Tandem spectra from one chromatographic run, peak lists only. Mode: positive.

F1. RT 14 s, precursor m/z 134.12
60.966 5
62.020 5
64.022 5
70.099 5
72.081 32
83.092 5
85.997 5
101.140 5
104.918 5
106.008 10
109.997 5
116.107 100
119.974 11
120.024 13

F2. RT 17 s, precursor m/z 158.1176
113.060 10
114.091 39
140.107 100

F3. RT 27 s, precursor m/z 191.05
98.977 10
100.992 5
116.987 49
119.003 19
126.971 6
126.983 5
129.959 100
144.982 100
145.990 56
146.998 12
162.956 9
162.993 11
175.049 15
175.964 21

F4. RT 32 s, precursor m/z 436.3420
120.024 11
209.165 10
210.149 11
226.191 18
227.195 10
322.918 10
336.228 31
337.232 34
337.973 22
375.837 10
391.284 100
392.838 8
392.900 14
418.326 17

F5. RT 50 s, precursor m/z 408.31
120.024 13
161.801 6
193.189 6
206.070 6
249.112 6
250.745 5
318.794 7
328.974 6
347.842 7
363.254 6
389.804 21
390.911 100
399.113 6
400.883 6

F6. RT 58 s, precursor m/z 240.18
62.906 6
77.069 6
81.883 6
120.024 13
144.035 13
160.131 7
181.115 6
183.939 9
193.958 9
195.123 64
206.983 7
222.993 100
223.977 58
229.255 7

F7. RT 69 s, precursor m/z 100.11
56.980 5
62.092 5
64.984 7
67.056 5
72.068 100
74.940 6

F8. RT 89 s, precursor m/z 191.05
98.977 8
116.987 45
119.003 21
126.972 3
128.998 4
129.959 100
144.982 94
145.990 54
146.998 14
162.956 9
162.993 13
164.001 3
175.049 12
175.964 16

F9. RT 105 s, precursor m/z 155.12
52.961 5
82.952 5
111.053 6
112.076 100
113.886 6
114.066 7
115.979 6
119.974 12
120.024 14
133.155 6

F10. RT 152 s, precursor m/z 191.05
98.976 6
116.987 49
119.003 20
120.024 6
129.959 100
136.006 4
144.982 87
145.990 65
146.998 14
162.956 7
162.993 11
164.000 3
175.049 12
175.964 18

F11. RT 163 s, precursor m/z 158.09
113.060 11
114.091 37
140.107 100

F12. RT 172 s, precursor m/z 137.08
58.964 6
67.078 6
71.899 6
81.045 20
87.049 6
93.079 7
96.056 22
99.871 6
100.892 6
106.003 7
109.065 10
110.071 100

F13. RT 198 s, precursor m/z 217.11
111.044 6
111.080 4
120.024 8
155.070 100
173.081 43
198.931 6
199.097 43

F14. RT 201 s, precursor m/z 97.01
60.987 3
78.997 100
97.008 12

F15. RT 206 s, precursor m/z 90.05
72.081 68
73.084 76
77.999 100
81.990 26
82.878 29
82.996 65
87.004 59

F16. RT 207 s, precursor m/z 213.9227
120.024 94
138.034 8
141.001 11
158.027 83
172.862 4
187.030 4
195.912 100
213.923 63

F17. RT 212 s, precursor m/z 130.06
61.897 3
66.085 4
78.997 4
86.018 8
93.034 4
93.057 5
99.947 5
109.891 4
112.050 8
112.956 46
114.065 5
114.085 4
120.024 100
120.907 4

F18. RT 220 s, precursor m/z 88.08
70.065 100
71.049 17

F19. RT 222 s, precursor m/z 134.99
72.036 6
74.967 5
78.997 7
95.084 6
98.977 11
106.008 6
106.992 10
117.935 7
120.024 100

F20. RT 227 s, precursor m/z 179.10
61.013 5
66.006 6
99.046 5
112.986 6
120.024 100
132.837 7
134.038 9
135.087 12
137.082 33
139.841 6
152.071 6
154.961 5
160.961 9
162.050 11

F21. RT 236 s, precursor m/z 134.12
72.081 37
90.049 5
106.008 33
106.044 6
116.107 100
120.024 11
121.020 3

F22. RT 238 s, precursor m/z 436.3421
120.024 26
162.147 6
209.165 24
210.149 8
211.152 7
226.191 34
227.195 17
232.133 6
324.912 10
336.228 48
337.232 100
391.285 40
393.030 22
418.326 43

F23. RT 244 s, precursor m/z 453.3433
209.165 11
210.168 5
226.191 4
336.228 5
337.232 7
435.333 15
436.336 100

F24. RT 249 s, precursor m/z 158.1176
106.992 4
113.060 10
114.091 35
116.976 3
120.024 5
140.107 100

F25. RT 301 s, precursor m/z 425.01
171.049 18
173.047 44
255.192 4
270.011 4
295.034 5
326.927 66
327.924 26
344.938 100
345.934 44
354.142 4
399.017 4
406.836 36
406.894 49
407.890 17

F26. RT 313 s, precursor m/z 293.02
168.988 9
195.038 100
274.950 20
275.005 82

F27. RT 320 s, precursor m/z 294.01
196.035 100
276.001 77
294.012 76

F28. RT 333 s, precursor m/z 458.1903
128.167 4
132.159 3
136.862 4
141.823 4
171.803 4
205.768 4
215.068 3
336.051 3
411.843 4
413.134 100
439.883 34
440.879 49
451.169 5

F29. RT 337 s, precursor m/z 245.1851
100.076 5
100.112 18
117.139 8
209.165 100
210.149 7
227.176 57
228.123 16

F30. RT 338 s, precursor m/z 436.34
157.039 5
194.031 4
206.109 4
209.164 6
222.836 4
224.226 5
226.192 5
227.194 9
247.305 4
336.228 15
337.232 17
391.203 6
391.285 100
418.327 12

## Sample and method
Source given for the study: environmental samples
Mass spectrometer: LTQ Orbitrap Velos Pro
Preparation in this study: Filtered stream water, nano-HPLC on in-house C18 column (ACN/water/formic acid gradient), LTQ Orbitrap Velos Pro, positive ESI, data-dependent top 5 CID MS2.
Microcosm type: biotic
Material: stream water
Time: day 7
Treatment: DBNPA biocide
Setting: Laurel stream
Health: hydraulic fracturing impacted
Data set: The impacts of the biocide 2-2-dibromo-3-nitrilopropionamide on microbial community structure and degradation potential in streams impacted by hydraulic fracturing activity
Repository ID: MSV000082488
